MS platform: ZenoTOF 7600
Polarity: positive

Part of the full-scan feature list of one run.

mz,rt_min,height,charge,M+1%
1065.064,4.58,2.1e3,-,-
1159.532,4.61,2.3e3,-,-
1355.533,4.62,2.6e3,-,-
1256.161,4.62,2.6e3,-,-
1355.351,4.62,2.5e3,-,-
1065.208,4.62,2.2e3,-,-
1255.992,4.62,2.1e3,-,-
616.463,12.55,2.4e3,-,-
599.437,12.57,2.2e3,-,-
501.377,16.67,6.2e3,1,33
545.403,16.69,5.4e3,1,32
540.448,16.70,6.4e3,1,32
523.421,16.70,3.4e3,-,-
584.474,16.72,6.5e3,1,33
589.429,16.72,4.3e3,1,36
567.447,16.72,3.5e3,1,40
628.500,16.73,5.8e3,1,37
633.456,16.73,4.1e3,1,35
611.473,16.73,3.5e3,1,37
672.526,16.75,4.0e3,1,41
677.482,16.75,2.8e3,1,43
655.500,16.75,2.7e3,1,46
716.553,16.76,2.7e3,1,41
684.553,16.95,2.9e3,1,47
674.464,17.00,3.7e3,1,56
679.419,17.00,3.7e3,1,44
545.312,17.00,2.7e3,1,34
553.390,17.26,2.9e3,1,35
531.407,17.26,1.7e4,1,32
519.139,17.34,2.2e3,1,46
537.535,17.35,3.9e3,1,44
565.567,17.40,3.0e3,1,36
610.185,17.41,2.4e3,1,62
774.558,17.42,3.5e3,1,58
708.512,17.42,2.4e3,1,45
663.453,17.42,1.7e4,1,46
